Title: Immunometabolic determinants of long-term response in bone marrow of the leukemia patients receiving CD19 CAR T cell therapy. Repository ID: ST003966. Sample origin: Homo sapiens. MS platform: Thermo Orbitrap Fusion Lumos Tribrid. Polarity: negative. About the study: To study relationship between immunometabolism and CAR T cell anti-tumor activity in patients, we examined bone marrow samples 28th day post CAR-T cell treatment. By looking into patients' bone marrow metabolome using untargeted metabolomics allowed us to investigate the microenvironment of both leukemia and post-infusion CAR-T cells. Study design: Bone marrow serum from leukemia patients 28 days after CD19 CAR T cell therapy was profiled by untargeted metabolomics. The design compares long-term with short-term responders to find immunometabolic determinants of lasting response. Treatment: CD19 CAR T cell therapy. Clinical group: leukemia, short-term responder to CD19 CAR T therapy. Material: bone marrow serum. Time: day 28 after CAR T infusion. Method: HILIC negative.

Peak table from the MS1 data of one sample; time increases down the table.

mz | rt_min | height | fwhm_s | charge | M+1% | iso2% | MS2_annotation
427.216 | 0.93 | 1.1e7 | 3 | 1 | 24 | - |
395.190 | 0.93 | 1.0e7 | 2 | 1 | 22 | - |
399.097 | 0.93 | 7.8e6 | 3 | 1 | 33 | 21 |
395.390 | 0.93 | 6.4e6 | 2 | 1 | 30 | - |
373.045 | 0.93 | 3.8e6 | 2 | 1 | 30 | 17 |
311.169 | 0.94 | 6.5e7 | 2 | 1 | 19 | 4 | C17H27O3S-
251.060 | 0.94 | 1.0e7 | 5 | - | - | - |
381.374 | 0.94 | 6.5e6 | 2 | 1 | 26 | - |
266.024 | 0.94 | 6.4e6 | 2 | - | - | - |
391.358 | 0.94 | 6.2e6 | 2 | - | - | - |
393.374 | 0.94 | 4.2e6 | 2 | 1 | 33 | - |
379.358 | 0.94 | 3.6e6 | 2 | - | - | - |
389.343 | 0.94 | 3.4e6 | 2 | - | - | - |
539.342 | 0.94 | 3.0e6 | 2 | - | - | - |
201.023 | 0.94 | 2.5e6 | 6 | - | - | - |
377.343 | 0.94 | 2.4e6 | 2 | - | - | - |
385.100 | 0.94 | 1.6e6 | 3 | 1 | 36 | - |
239.060 | 0.95 | 1.6e8 | 2 | - | - | - |
223.028 | 0.95 | 1.4e8 | 2 | - | - | - |
367.158 | 0.95 | 1.3e8 | 3 | 1 | 22 | 3 |
297.153 | 0.95 | 2.4e7 | 2 | 1 | 18 | 4 |
240.060 | 0.95 | 2.3e7 | 2 | 1 | 9 | 5 |
224.028 | 0.95 | 1.9e7 | 2 | 1 | 10 | 6 |
241.057 | 0.95 | 1.8e7 | 2 | - | - | - |
225.025 | 0.95 | 1.5e7 | 2 | - | - | - |
325.079 | 0.95 | 1.3e7 | 3 | 1 | 18 | 13 |
374.245 | 0.95 | 7.9e6 | 2 | - | - | - |
365.343 | 0.95 | 7.7e6 | 2 | 1 | 27 | - |
353.343 | 0.95 | 6.0e6 | 2 | - | - | - |
351.327 | 0.95 | 2.9e6 | 2 | - | - | - |
363.327 | 0.95 | 2.4e6 | 2 | - | - | - |
299.026 | 0.95 | 2.2e6 | 3 | 1 | 19 | - |
435.385 | 0.95 | 2.1e6 | 3 | - | - | - |
387.327 | 0.95 | 2.0e6 | 2 | - | - | - |
417.322 | 0.96 | 1.3e8 | 3 | 1 | 26 | 4 | C23H45O6-
309.280 | 0.96 | 4.9e7 | 2 | 1 | 21 | - |
311.296 | 0.96 | 1.1e7 | 2 | 1 | 21 | - |
397.333 | 0.96 | 7.2e6 | 3 | 1 | 24 | - |
333.280 | 0.96 | 6.3e6 | 2 | - | - | - |
293.249 | 0.96 | 4.7e6 | 2 | - | - | - |
641.573 | 0.96 | 4.6e6 | 2 | - | - | - |
359.296 | 0.96 | 4.2e6 | 2 | - | - | - |
357.280 | 0.96 | 4.1e6 | 2 | - | - | - |
337.311 | 0.96 | 3.8e6 | 2 | - | - | - |
393.278 | 0.96 | 3.5e6 | 2 | 1 | 22 | 22 |
433.369 | 0.96 | 3.0e6 | 3 | 1 | 29 | - |
431.353 | 0.96 | 2.1e6 | 3 | 1 | 38 | - |
400.307 | 0.96 | 1.6e6 | 2 | - | - | - |
337.239 | 0.96 | 1.5e6 | 5 | - | - | - |
281.248 | 0.97 | 1.0e9 | 3 | 1 | 20 | - |
283.264 | 0.97 | 2.2e8 | 2 | 1 | 19 | 2 |
329.249 | 0.97 | 8.8e7 | 2 | 1 | 23 | - |
305.249 | 0.97 | 6.1e7 | 2 | 1 | 22 | - |
331.264 | 0.97 | 6.1e7 | 2 | 1 | 25 | - |
369.174 | 0.97 | 4.8e7 | 3 | 1 | 22 | 4 |
307.264 | 0.97 | 4.2e7 | 2 | 1 | 22 | - |
411.385 | 0.97 | 3.8e7 | 2 | 1 | 26 | - |
415.307 | 0.97 | 1.6e7 | 3 | 1 | 29 | - |
639.558 | 0.97 | 1.2e7 | 2 | - | - | - |
421.369 | 0.97 | 9.6e6 | 2 | 1 | 27 | - |
423.385 | 0.97 | 8.6e6 | 3 | 1 | 34 | - |
295.264 | 0.97 | 6.4e6 | 2 | - | - | - |
425.400 | 0.97 | 3.8e6 | 2 | - | - | - |
419.353 | 0.97 | 3.0e6 | 3 | - | - | - |
70.313 | 0.97 | 2.1e6 | 2 | - | - | - |
279.233 | 0.98 | 6.1e8 | 2 | 1 | 20 | - |
303.233 | 0.98 | 2.6e8 | 2 | 1 | 22 | - | FA 20:4, C20H32O2 [M-H]-
327.233 | 0.98 | 1.1e8 | 2 | 1 | 22 | - | FA 22:6, C22H32O2 [M-H]-
389.291 | 0.98 | 9.8e7 | 3 | 1 | 21 | 3 |
339.290 | 0.98 | 2.8e7 | 2 | 1 | 21 | - | C21H39O3-
397.369 | 0.98 | 2.7e7 | 2 | 1 | 25 | - |
301.217 | 0.98 | 1.9e7 | 2 | 1 | 18 | - |
353.306 | 0.98 | 1.5e7 | 2 | 1 | 25 | - |
409.369 | 0.98 | 1.3e7 | 3 | 1 | 29 | - |
611.526 | 0.98 | 9.7e6 | 2 | 1 | 44 | 29 |
407.353 | 0.98 | 6.0e6 | 3 | 1 | 25 | - |
267.233 | 0.98 | 5.7e6 | 3 | 1 | 14 | - |
609.511 | 0.98 | 5.6e6 | 2 | - | - | - |
413.364 | 0.98 | 5.4e6 | 2 | - | - | - |
269.249 | 0.98 | 5.1e6 | 2 | 1 | 19 | - |
637.542 | 0.98 | 4.6e6 | 2 | 1 | 39 | - |
427.380 | 0.98 | 4.0e6 | 2 | 1 | 31 | - |
365.246 | 0.98 | 2.9e6 | 3 | - | - | - |
395.353 | 0.98 | 2.8e6 | 3 | 1 | 38 | - |
351.291 | 0.98 | 2.7e6 | 2 | - | - | - |
395.317 | 0.98 | 2.6e6 | 3 | 1 | 26 | - |
282.260 | 0.98 | 2.1e6 | 2 | - | - | - |
365.306 | 0.98 | 1.8e6 | 2 | - | - | - |
178.297 | 0.98 | 1.8e6 | 3 | - | - | - |
393.338 | 0.98 | 1.7e6 | 3 | - | - | - |
413.291 | 0.98 | 1.7e6 | 2 | - | - | - |
255.233 | 0.99 | 1.4e8 | 2 | 1 | 16 | 1 |
277.217 | 0.99 | 7.8e7 | 2 | 1 | 19 | - |
253.217 | 0.99 | 6.1e7 | 2 | 1 | 18 | - |
311.259 | 0.99 | 4.9e7 | 2 | 1 | 20 | - |
325.275 | 0.99 | 4.2e7 | 2 | 1 | 23 | - |
397.206 | 0.99 | 7.5e6 | 3 | 1 | 21 | - |
437.364 | 0.99 | 6.2e6 | 3 | 1 | 30 | - |
439.380 | 0.99 | 5.7e6 | 3 | 1 | 37 | - |
367.285 | 0.99 | 5.1e6 | 2 | - | - | - |
337.275 | 0.99 | 5.1e6 | 2 | - | - | - |
551.468 | 0.99 | 5.0e6 | 3 | 1 | 39 | - |
561.488 | 0.99 | 4.4e6 | 3 | 1 | 43 | - |
323.259 | 0.99 | 3.7e6 | 3 | - | - | - |
341.270 | 0.99 | 3.0e6 | 2 | - | - | - |
431.302 | 0.99 | 2.9e6 | 2 | - | - | - |
275.202 | 0.99 | 2.8e6 | 2 | - | - | - |
251.202 | 0.99 | 2.2e6 | 2 | - | - | - |
381.301 | 0.99 | 1.9e6 | 3 | - | - | - |
535.473 | 0.99 | 1.8e6 | 2 | - | - | - |
635.526 | 0.99 | 1.7e6 | 2 | - | - | - |
509.458 | 0.99 | 1.6e6 | 2 | - | - | - |
537.489 | 0.99 | 1.5e6 | 2 | - | - | - |
361.260 | 0.99 | 1.5e6 | 2 | - | - | - |
557.458 | 1.00 | 6.8e7 | 2 | 1 | 39 | - | C36H61O4-
212.002 | 1.00 | 2.5e7 | 5 | 1 | 8 | 5 | C8H6NO4S-
261.015 | 1.00 | 2.4e7 | 2 | 1 | 8 | - |
297.244 | 1.00 | 2.0e7 | 3 | - | - | - |
583.257 | 1.00 | 1.9e7 | 2 | 1 | 37 | - |
559.472 | 1.00 | 1.6e7 | 2 | 1 | 36 | - |
116.929 | 1.00 | 1.1e7 | 8 | - | - | - |
227.202 | 1.00 | 7.4e6 | 2 | 1 | 14 | - |
249.186 | 1.00 | 5.7e6 | 2 | - | - | - |
295.228 | 1.00 | 5.3e6 | 4 | 1 | 17 | - |
225.186 | 1.00 | 4.7e6 | 2 | - | - | - |
223.170 | 1.00 | 4.3e6 | 2 | - | - | - |
531.442 | 1.00 | 3.6e6 | 2 | - | - | - |
505.426 | 1.00 | 3.2e6 | 2 | - | - | - |
461.364 | 1.00 | 3.2e6 | 4 | 1 | 31 | - |
309.244 | 1.00 | 3.0e6 | 2 | - | - | - |
523.437 | 1.00 | 2.4e6 | 4 | - | - | - |
453.395 | 1.00 | 1.9e6 | 3 | - | - | - |
533.458 | 1.00 | 1.8e6 | 2 | - | - | - |
313.120 | 1.00 | 1.7e6 | 2 | - | - | - |
283.228 | 1.00 | 1.6e6 | 3 | - | - | - |
269.131 | 1.01 | 3.1e7 | 2 | 1 | 15 | - | C14H22O3P-
495.406 | 1.01 | 1.7e7 | 2 | 1 | 30 | - | C30H55O5-
575.468 | 1.01 | 1.7e7 | 3 | 1 | 38 | - | C36H63O5-
165.041 | 1.01 | 1.5e7 | 2 | - | - | - |
501.395 | 1.01 | 1.4e7 | 2 | 1 | 36 | - |
269.212 | 1.01 | 1.3e7 | 3 | 1 | 15 | - |
555.442 | 1.01 | 1.2e7 | 2 | 1 | 39 | - |
398.063 | 1.01 | 8.5e6 | 2 | - | - | - |
577.484 | 1.01 | 7.8e6 | 3 | 1 | 43 | - |
529.427 | 1.01 | 7.7e6 | 2 | 1 | 36 | - |
503.411 | 1.01 | 7.7e6 | 3 | 1 | 40 | - |
549.453 | 1.01 | 7.4e6 | 3 | 1 | 34 | - |
451.380 | 1.01 | 5.3e6 | 3 | 1 | 34 | - |
477.395 | 1.01 | 4.4e6 | 2 | 1 | 34 | - |
225.062 | 1.01 | 2.8e6 | 2 | - | - | - |
341.306 | 1.01 | 2.8e6 | 3 | - | - | - |
479.374 | 1.01 | 2.2e6 | 3 | - | - | - |
403.359 | 1.01 | 2.1e6 | 4 | - | - | - |
463.380 | 1.01 | 1.8e6 | 3 | - | - | - |
149.010 | 1.01 | 1.7e6 | 2 | - | - | - |
166.040 | 1.01 | 1.6e6 | 2 | - | - | - |
447.348 | 1.02 | 2.7e7 | 3 | 1 | 30 | - |
573.453 | 1.02 | 2.0e7 | 2 | 1 | 36 | - | C36H61O5-
449.364 | 1.02 | 1.9e7 | 3 | 1 | 30 | - |
425.364 | 1.02 | 1.6e7 | 2 | 1 | 27 | - | C26H49O4-
251.060 | 1.02 | 1.4e7 | 2 | - | - | - |
473.364 | 1.02 | 1.2e7 | 3 | 1 | 31 | - |
493.390 | 1.02 | 1.0e7 | 3 | 1 | 33 | - |
319.228 | 1.02 | 1.0e7 | 3 | 1 | 25 | - |
521.421 | 1.02 | 9.8e6 | 3 | 1 | 34 | - |
313.275 | 1.02 | 6.4e6 | 2 | - | - | - |
475.379 | 1.02 | 6.1e6 | 3 | 1 | 34 | - |
411.348 | 1.02 | 5.8e6 | 2 | 1 | 25 | - |
423.349 | 1.02 | 5.4e6 | 3 | 1 | 28 | - |
435.348 | 1.02 | 4.9e6 | 7 | 1 | 29 | - |
433.333 | 1.02 | 4.8e6 | 3 | 1 | 36 | - |
547.437 | 1.02 | 3.3e6 | 3 | 1 | 41 | - |
571.437 | 1.02 | 2.8e6 | 3 | 1 | 40 | - |
281.140 | 1.02 | 2.7e6 | 2 | - | - | - |
499.380 | 1.02 | 2.6e6 | 2 | 1 | 33 | - |
409.333 | 1.02 | 2.5e6 | 5 | 1 | 23 | - |
459.349 | 1.02 | 2.5e6 | 2 | - | - | - |
327.291 | 1.02 | 2.4e6 | 4 | 1 | 23 | - |
445.333 | 1.03 | 5.0e7 | 2 | 1 | 31 | - | C28H45O4-
595.495 | 1.03 | 2.5e7 | 2 | 1 | 40 | 9 | C36H67O6-
539.432 | 1.03 | 2.2e7 | 3 | 1 | 36 | 8 | C32H59O6-
299.259 | 1.03 | 1.6e7 | 2 | 1 | 16 | - | C18H35O3-
158.939 | 1.03 | 9.6e6 | 12 | - | - | - |
421.333 | 1.03 | 8.0e6 | 2 | 1 | 29 | - |
439.343 | 1.03 | 7.5e6 | 3 | 1 | 29 | - |
419.317 | 1.03 | 6.7e6 | 2 | 1 | 27 | - |
451.343 | 1.03 | 5.2e6 | 2 | 1 | 31 | - |
545.422 | 1.03 | 2.8e6 | 3 | 1 | 40 | - |
471.348 | 1.03 | 2.7e6 | 2 | 1 | 31 | - |
579.499 | 1.03 | 2.4e6 | 3 | 1 | 38 | - |
407.317 | 1.03 | 1.7e6 | 2 | - | - | - |
569.478 | 1.03 | 1.5e6 | 3 | 1 | 38 | - |
593.479 | 1.04 | 3.8e7 | 2 | 1 | 39 | - | C36H65O6-
467.374 | 1.04 | 2.7e7 | 3 | 1 | 33 | - | C28H51O5-
391.286 | 1.04 | 2.5e7 | 2 | - | - | - | C24H39O4-
465.359 | 1.04 | 2.3e7 | 3 | 1 | 30 | - | C28H49O5-
463.343 | 1.04 | 1.9e7 | 2 | 1 | 27 | - | C28H47O5-
591.464 | 1.04 | 1.7e7 | 2 | 1 | 39 | - | C36H63O6-
491.375 | 1.04 | 1.2e7 | 3 | 1 | 34 | - |
437.328 | 1.04 | 9.6e6 | 2 | 1 | 25 | - |
519.406 | 1.04 | 8.9e6 | 3 | 1 | 41 | - |
517.390 | 1.04 | 8.5e6 | 3 | 1 | 39 | - |
511.401 | 1.04 | 8.5e6 | 2 | 1 | 37 | - |
489.359 | 1.04 | 7.7e6 | 2 | 1 | 31 | - |
443.317 | 1.04 | 7.5e6 | 2 | 1 | 28 | - |
285.243 | 1.04 | 5.9e6 | 2 | - | - | - |
461.328 | 1.04 | 5.5e6 | 2 | 1 | 28 | - |
567.463 | 1.04 | 5.0e6 | 2 | 1 | 38 | - |
279.196 | 1.04 | 5.0e6 | 2 | - | - | - |
393.301 | 1.04 | 4.6e6 | 2 | 1 | 31 | - |
417.302 | 1.04 | 4.5e6 | 2 | - | - | - |
435.312 | 1.04 | 4.3e6 | 2 | - | - | - |
515.375 | 1.04 | 3.9e6 | 2 | 1 | 33 | - |
144.046 | 1.04 | 3.8e6 | 2 | - | - | - |
453.359 | 1.04 | 3.7e6 | 4 | 1 | 30 | - |
409.296 | 1.04 | 3.4e6 | 2 | - | - | - |
565.448 | 1.04 | 3.2e6 | 2 | 1 | 32 | - |
431.317 | 1.04 | 2.7e6 | 3 | 1 | 34 | - |
449.328 | 1.04 | 2.6e6 | 2 | 1 | 34 | - |
589.448 | 1.04 | 2.5e6 | 3 | 1 | 40 | - |
533.385 | 1.04 | 2.2e6 | 2 | 1 | 42 | - |
425.328 | 1.04 | 2.1e6 | 3 | - | - | - |
407.281 | 1.04 | 2.1e6 | 2 | - | - | - |
405.302 | 1.04 | 2.0e6 | 3 | - | - | - |
411.312 | 1.04 | 1.8e6 | 3 | - | - | - |
252.045 | 1.05 | 7.2e8 | 2 | 1 | 10 | 1 | C10H10N3O3S-
156.012 | 1.05 | 3.9e7 | 2 | 1 | 6 | 4 | C6H6NO2S-
537.416 | 1.05 | 2.5e7 | 2 | 1 | 32 | - |
173.987 | 1.05 | 1.6e7 | 6 | 1 | 3 | 5 |
293.176 | 1.05 | 1.4e7 | 2 | 1 | 19 | - |
365.270 | 1.05 | 1.0e7 | 2 | - | - | - |
271.228 | 1.05 | 1.0e7 | 3 | 1 | 15 | - |
483.369 | 1.05 | 7.2e6 | 2 | 1 | 35 | - |
481.354 | 1.05 | 6.2e6 | 2 | 1 | 32 | - |
509.385 | 1.05 | 6.0e6 | 2 | 1 | 38 | - |
188.002 | 1.05 | 5.7e6 | 6 | - | - | - | C6H6NO4S-
535.401 | 1.05 | 4.9e6 | 2 | 1 | 31 | - |
236.106 | 1.05 | 4.2e6 | 2 | - | - | - |
507.369 | 1.05 | 3.8e6 | 2 | - | - | - |
389.270 | 1.05 | 3.5e6 | 2 | - | - | - |
479.338 | 1.05 | 3.5e6 | 2 | - | - | - |
221.155 | 1.05 | 3.3e6 | 2 | - | - | - |
311.223 | 1.05 | 3.0e6 | 2 | - | - | - |
441.359 | 1.05 | 2.8e6 | 2 | - | - | - |
453.323 | 1.05 | 2.8e6 | 2 | - | - | - |
339.254 | 1.05 | 2.1e6 | 2 | - | - | - |
206.997 | 1.05 | 2.1e6 | 5 | - | - | - |
315.254 | 1.05 | 2.0e6 | 2 | - | - | - |
309.171 | 1.05 | 1.8e6 | 2 | - | - | - |
455.338 | 1.05 | 1.8e6 | 2 | - | - | - |
277.144 | 1.05 | 1.7e6 | 2 | - | - | - |
321.244 | 1.05 | 1.5e6 | 3 | - | - | - |
229.997 | 1.06 | 2.3e7 | 3 | - | - | - |
157.901 | 1.08 | 2.3e6 | 3 | - | - | - |
89.024 | 1.09 | 3.6e6 | 146 | 1 | 4 | 2 | C3H5O3-
115.921 | 1.14 | 1.7e6 | 8 | - | - | - |
582.378 | 1.16 | 4.0e6 | 3 | 1 | 29 | 6 | LPC 18:0, C26H54NO7P [M+CH3COO]-
100.934 | 1.16 | 3.9e6 | 8 | - | - | - |
130.944 | 1.16 | 2.3e6 | 8 | - | - | - |
141.017 | 1.16 | 1.7e6 | 11 | 1 | 5 | - |
580.363 | 1.17 | 2.2e6 | 3 | 1 | 31 | - | C26H52NO7P [M+CH3COO]-
554.347 | 1.17 | 2.1e6 | 2 | 1 | 31 | - |
233.013 | 1.21 | 3.8e6 | 5 | 1 | 8 | 4 |
124.991 | 1.22 | 8.0e6 | 4 | - | - | - |
254.982 | 1.22 | 5.0e6 | 4 | 1 | 7 | 4 | C6H7O9S-
299.259 | 1.22 | 2.0e6 | 6 | 1 | 22 | - | C18H35O3-
297.243 | 1.23 | 1.8e6 | 6 | 1 | 19 | - |
285.244 | 1.23 | 1.6e6 | 5 | 1 | 19 | - |
284.268 | 1.24 | 1.9e6 | 20 | - | - | - |
271.228 | 1.25 | 2.0e6 | 6 | 1 | 17 | - |
124.991 | 1.27 | 1.8e7 | 4 | 1 | 2 | 4 |
283.264 | 1.27 | 1.0e7 | 20 | - | - | - |
557.458 | 1.27 | 8.5e6 | 5 | 1 | 39 | - | C36H61O4-
238.078 | 1.27 | 5.8e6 | 4 | 2 | 23 | - |
96.960 | 1.27 | 5.1e6 | 5 | - | - | - |
158.061 | 1.27 | 2.5e6 | 17 | 1 | 11 | - | C10H8NO-
495.406 | 1.27 | 2.5e6 | 5 | 1 | 32 | - | C30H55O5-
559.472 | 1.27 | 1.9e6 | 5 | 1 | 38 | - |
279.197 | 1.27 | 1.7e6 | 4 | 1 | 16 | - |
383.154 | 1.28 | 1.0e7 | 3 | 1 | 20 | 3 |
555.442 | 1.28 | 2.2e6 | 5 | 1 | 40 | - |
112.986 | 1.29 | 1.6e7 | 34 | 1 | 2 | 1 |
583.257 | 1.30 | 9.4e6 | 3 | 1 | 35 | 8 |
501.395 | 1.30 | 2.3e6 | 5 | 1 | 33 | - |
529.427 | 1.30 | 1.5e6 | 4 | 1 | 44 | - |
573.453 | 1.31 | 4.8e6 | 6 | 1 | 42 | - | C36H61O5-
425.364 | 1.31 | 4.1e6 | 3 | 1 | 27 | - |
449.364 | 1.31 | 3.9e6 | 5 | 1 | 34 | - |
575.468 | 1.32 | 3.5e6 | 6 | 1 | 38 | - |
521.421 | 1.32 | 2.6e6 | 6 | 1 | 37 | - |
475.380 | 1.32 | 1.5e6 | 5 | 1 | 32 | - |
447.348 | 1.33 | 8.6e6 | 5 | 1 | 31 | - |
595.495 | 1.33 | 8.4e6 | 5 | 1 | 38 | 8 | C36H67O6-
539.432 | 1.33 | 7.9e6 | 3 | 1 | 32 | 8 | C32H59O6-
473.364 | 1.33 | 3.7e6 | 5 | 1 | 34 | - |
493.390 | 1.33 | 3.2e6 | 8 | 1 | 36 | - |
421.333 | 1.33 | 2.7e6 | 3 | 1 | 33 | - |
577.484 | 1.33 | 2.1e6 | 6 | 1 | 32 | - |
294.055 | 1.34 | 2.1e8 | 3 | 1 | 12 | 4 |
445.333 | 1.34 | 2.2e7 | 3 | 1 | 29 | - | C28H45O4-
593.479 | 1.34 | 1.1e7 | 5 | 1 | 38 | - | C36H65O6-
198.023 | 1.34 | 1.1e7 | 3 | 1 | 7 | 5 | C8H8NO3S-
465.359 | 1.34 | 6.7e6 | 6 | 1 | 30 | - | C28H49O5-
519.406 | 1.34 | 3.2e6 | 6 | - | - | - |
419.317 | 1.34 | 2.1e6 | 5 | 1 | 29 | - |
357.051 | 1.35 | 1.9e7 | 3 | 1 | 12 | 4 |
467.375 | 1.35 | 1.3e7 | 3 | 1 | 30 | 6 | C28H51O5-
413.201 | 1.35 | 9.6e6 | 3 | 1 | 24 | 2 |
391.286 | 1.35 | 6.0e6 | 4 | 1 | 27 | - | C24H39O4-
443.317 | 1.35 | 2.6e6 | 3 | 1 | 32 | - |
110.976 | 1.35 | 2.1e6 | 5 | - | - | - |
417.302 | 1.35 | 1.5e6 | 4 | 1 | 32 | - |
591.464 | 1.36 | 4.7e6 | 5 | 1 | 44 | - | C36H63O6-
491.375 | 1.36 | 3.5e6 | 6 | 1 | 32 | - | C30H51O5-
437.328 | 1.36 | 2.8e6 | 4 | 1 | 30 | - | C26H45O5-
365.270 | 1.37 | 7.2e6 | 3 | 1 | 22 | - |
463.343 | 1.37 | 5.1e6 | 7 | 1 | 30 | - | C28H47O5-
461.328 | 1.37 | 1.9e6 | 6 | 1 | 27 | - |
389.270 | 1.37 | 1.6e6 | 4 | 1 | 26 | - |
435.312 | 1.37 | 1.5e6 | 6 | 1 | 28 | - |
293.176 | 1.38 | 7.0e6 | 6 | 1 | 20 | - |
511.401 | 1.38 | 2.3e6 | 6 | 1 | 34 | - |
236.105 | 1.38 | 1.9e6 | 5 | 1 | 15 | - |
221.155 | 1.38 | 1.7e6 | 6 | 1 | 13 | - |
429.196 | 1.38 | 1.5e6 | 3 | 1 | 24 | - |
517.390 | 1.39 | 3.4e6 | 7 | 1 | 33 | - |
137.024 | 1.39 | 2.1e6 | 3 | - | - | - |
238.078 | 1.40 | 1.5e7 | 3 | 2 | 25 | - |
537.416 | 1.40 | 1.3e7 | 4 | 1 | 37 | - | C32H57O6-
204.981 | 1.40 | 3.9e6 | 4 | 1 | 7 | 4 | C6H5O6S-
439.343 | 1.40 | 2.2e6 | 9 | 1 | 26 | - |
171.012 | 1.40 | 1.9e6 | 3 | - | - | - |
509.385 | 1.40 | 1.7e6 | 5 | 1 | 35 | - |
415.216 | 1.40 | 1.7e6 | 3 | 1 | 27 | - |
489.359 | 1.41 | 2.5e6 | 8 | 1 | 33 | - |
171.103 | 1.41 | 2.4e6 | 4 | 1 | 9 | - |
115.004 | 1.41 | 2.0e6 | 6 | - | - | - | C4H3O4-
339.254 | 1.41 | 1.9e6 | 4 | 1 | 24 | - |
351.254 | 1.41 | 1.5e6 | 3 | 1 | 26 | - |
313.239 | 1.42 | 2.8e6 | 3 | 1 | 18 | - |
535.401 | 1.42 | 2.5e6 | 5 | 1 | 31 | - |
483.369 | 1.42 | 2.5e6 | 4 | 1 | 30 | - |
441.359 | 1.42 | 2.2e6 | 3 | 1 | 28 | - |
333.207 | 1.42 | 2.1e6 | 3 | 1 | 22 | - |
241.181 | 1.42 | 1.9e6 | 3 | - | - | - |
485.385 | 1.42 | 1.7e6 | 3 | 1 | 31 | - |
268.040 | 1.43 | 1.4e7 | 2 | 1 | 11 | - | C10H10N3O4S-
431.317 | 1.43 | 5.5e6 | 2 | 1 | 31 | - |
385.239 | 1.43 | 5.5e6 | 2 | 1 | 24 | - |
271.228 | 1.43 | 3.7e6 | 3 | 1 | 17 | - | C16H31O3-
481.354 | 1.43 | 2.5e6 | 4 | 1 | 34 | - |
267.124 | 1.43 | 1.8e6 | 4 | 1 | 16 | 18 |
239.165 | 1.43 | 1.6e6 | 2 | - | - | - |
224.563 | 1.44 | 2.3e6 | 17 | - | - | - |
129.019 | 1.45 | 3.8e6 | 7 | 1 | 5 | - | C5H5O4-
311.223 | 1.45 | 3.0e6 | 7 | 1 | 20 | - |
242.176 | 1.50 | 1.9e6 | 5 | 1 | 15 | - | C13H24NO3-
179.057 | 1.51 | 2.0e7 | 3 | 1 | 8 | - |
129.031 | 1.56 | 4.5e6 | 4 | 1 | 5 | - | C4H5N2O3-
352.057 | 1.58 | 5.0e6 | 3 | 1 | 16 | - | 4'-O-Demethyl pantoprazole sulfide, C15H13F2N3O3S [M-H]-
389.270 | 1.59 | 2.2e6 | 4 | 1 | 26 | - |
238.078 | 1.60 | 6.8e6 | 12 | 2 | 25 | - |
187.134 | 1.60 | 1.5e6 | 5 | 1 | 12 | - | C10H19O3-
391.286 | 1.61 | 1.4e7 | 4 | 1 | 27 | 4 | C24H39O4-
224.062 | 1.61 | 1.1e7 | 18 | 1 | 1 | 1 |
451.307 | 1.61 | 2.6e6 | 3 | 1 | 27 | - |
211.084 | 1.61 | 2.1e6 | 8 | 1 | 8 | - | C8H11N4O3-
141.017 | 1.62 | 1.6e6 | 152 | - | - | - | C4H6NaO4-
385.169 | 1.66 | 4.1e6 | 14 | 1 | 21 | 3 |
174.056 | 1.68 | 2.1e6 | 8 | 1 | 10 | - | C10H8NO2-
130.066 | 1.69 | 2.1e6 | 7 | 1 | 10 | - |
310.050 | 1.76 | 8.4e6 | 9 | 1 | 13 | 4 | C12H12N3O5S-
144.045 | 1.84 | 4.3e6 | 47 | - | - | - | Indole-3-carboxaldehyde, C9H7NO [M-H]-
112.986 | 1.85 | 1.2e7 | 11 | - | - | - |
158.939 | 1.86 | 1.3e7 | 79 | - | - | - |
159.939 | 1.86 | 1.5e6 | 75 | 1 | 12 | - |
121.029 | 1.93 | 1.9e6 | 18 | 1 | 9 | - |
267.124 | 1.99 | 9.0e6 | 13 | 1 | 16 | 2 | C14H19O5-
129.058 | 2.01 | 1.6e6 | 15 | 1 | 9 | 26 |
112.986 | 2.03 | 1.1e7 | 6 | - | - | - |
129.056 | 2.03 | 6.7e7 | 33 | 1 | 7 | 1 | C6H9O3-
222.992 | 2.03 | 2.4e6 | 13 | 1 | 6 | 5 | C6H7O7S-
281.101 | 2.04 | 1.6e6 | 16 | 1 | 13 | - |
112.986 | 2.09 | 1.2e7 | 4 | - | - | - |
112.986 | 2.14 | 1.1e7 | 2 | - | - | - |
115.040 | 2.18 | 9.0e6 | 2 | - | - | - |
134.895 | 2.21 | 2.3e6 | 10 | - | - | - |
287.994 | 2.22 | 2.1e7 | 242 | - | - | - |
112.986 | 2.23 | 1.1e7 | 2 | - | - | - |
80.917 | 2.23 | 6.3e6 | 2 | - | - | - |
78.919 | 2.23 | 6.2e6 | 4 | - | - | - |
391.176 | 2.23 | 1.8e6 | 17 | 1 | 23 | - | C21H27O7-
80.917 | 2.25 | 1.5e7 | 3 | - | - | - |
112.986 | 2.25 | 1.2e7 | 2 | - | - | - |
115.040 | 2.29 | 1.9e7 | 4 | 1 | 0 | - |
78.919 | 2.30 | 2.4e7 | 4 | - | - | - |
135.031 | 2.30 | 1.8e7 | 10 | 1 | 6 | - | C5H3N4O-
112.986 | 2.30 | 1.2e7 | 30 | - | - | - |
116.928 | 2.31 | 1.5e7 | 52 | 1 | 0 | - |
293.176 | 2.31 | 6.2e6 | 41 | 1 | 19 | - | C17H25O4-
